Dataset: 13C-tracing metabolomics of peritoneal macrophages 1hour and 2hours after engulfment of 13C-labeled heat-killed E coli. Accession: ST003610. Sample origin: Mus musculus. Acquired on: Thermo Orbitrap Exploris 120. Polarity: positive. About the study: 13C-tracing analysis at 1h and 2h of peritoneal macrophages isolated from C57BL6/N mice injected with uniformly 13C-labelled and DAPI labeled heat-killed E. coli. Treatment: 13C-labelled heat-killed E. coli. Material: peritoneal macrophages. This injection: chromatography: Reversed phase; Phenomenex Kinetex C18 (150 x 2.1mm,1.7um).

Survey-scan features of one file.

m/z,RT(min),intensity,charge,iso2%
152.118,2.59,2.0e5,-,-
208.156,2.59,1.5e5,-,-
109.076,2.59,1.4e5,-,-
190.109,2.59,1.4e5,-,-
142.098,2.59,1.3e5,-,-
101.108,2.59,1.3e5,-,-
137.082,2.59,9.8e4,-,-
222.171,2.59,8.1e4,-,-
219.135,2.59,7.9e4,-,-
183.160,2.59,7.6e4,-,-
233.151,2.59,7.4e4,-,-
218.140,2.59,6.7e4,-,-
210.171,2.59,6.4e4,-,-
818.569,2.59,6.2e4,-,-
129.102,2.59,6.2e4,-,-
156.113,2.59,6.0e4,-,-
169.108,2.59,6.0e4,-,-
119.082,2.59,5.9e4,-,-
183.124,2.59,5.8e4,-,-
182.140,2.59,5.7e4,-,-
156.077,2.59,5.2e4,-,-
217.120,2.59,4.8e4,-,-
556.442,2.60,8.0e5,1,-
561.398,2.60,2.3e5,1,-
450.815,2.60,7.8e4,-,-
353.121,2.60,6.9e4,-,-
798.625,2.60,5.3e4,-,-
833.651,2.60,8.5e4,-,-
172.115,2.60,6.8e4,-,-
171.160,2.60,6.0e4,-,-
294.939,2.61,1.1e5,-,-
531.274,2.61,9.5e5,1,10
512.416,2.61,9.2e5,1,4
517.371,2.61,2.9e5,1,-
574.317,2.61,2.5e5,1,-
599.312,2.61,1.7e5,1,-
569.230,2.61,1.4e5,1,-
661.349,2.61,1.2e5,-,-
110.522,2.61,9.8e4,-,-
795.575,2.61,6.6e4,-,-
123.092,2.61,5.6e4,-,-
427.246,2.61,5.0e4,-,-
468.390,2.61,8.5e5,1,-
781.054,2.61,5.0e4,-,-
473.345,2.62,5.0e5,1,-
316.231,2.62,8.7e4,-,-
429.319,2.62,8.3e5,1,-
452.395,2.62,8.6e4,-,-
79.029,2.62,6.4e4,-,-
728.590,2.62,6.1e4,1,-
88.112,2.63,9.4e5,1,-
424.363,2.63,6.6e5,1,-
80.037,2.63,1.3e5,-,-
820.525,2.63,6.3e4,-,-
470.852,2.63,6.2e4,-,-
518.322,2.63,8.6e5,-,-
385.293,2.63,7.9e5,1,-
380.337,2.63,6.1e5,1,-
740.523,2.63,3.1e5,-,-
363.310,2.63,1.8e5,1,-
112.520,2.63,1.7e5,-,-
408.368,2.63,1.4e5,-,-
658.511,2.63,8.1e4,-,-
872.539,2.63,7.7e4,-,-
586.310,2.63,6.0e4,-,-
336.311,2.64,2.3e5,1,-
249.182,2.64,5.7e4,-,-
219.135,2.64,5.6e4,-,-
169.108,2.64,5.3e4,-,-
341.266,2.64,5.3e5,1,-
319.284,2.64,1.6e5,-,-
364.342,2.64,1.4e5,-,-
311.164,2.64,1.1e5,-,-
450.815,2.64,8.2e4,2,-
614.484,2.64,7.7e4,-,-
130.134,2.64,5.0e4,-,-
684.562,2.65,6.7e4,-,-
448.337,2.65,6.0e4,-,-
280.264,2.65,6.2e5,1,-
133.530,2.65,5.1e4,-,-
119.082,2.66,5.0e4,-,-
297.240,2.66,2.5e5,1,-
570.458,2.66,8.9e4,-,-
762.505,2.66,8.4e4,-,-
880.583,2.66,4.8e4,-,-
519.325,2.67,2.0e5,-,-
741.527,2.67,1.6e5,-,-
300.290,2.67,1.2e5,-,-
859.605,2.67,8.7e4,-,-
805.054,2.67,5.0e4,-,-
133.033,2.67,5.0e4,-,-
361.167,2.67,5.2e4,-,-
89.395,2.67,4.9e4,-,-
126.103,2.68,8.6e5,-,-
640.536,2.69,6.2e4,-,-
112.520,2.70,1.9e5,-,-
794.062,2.70,7.4e4,-,-
228.008,2.70,5.3e4,-,-
114.128,2.71,1.1e5,-,-
544.338,2.71,2.0e5,1,-
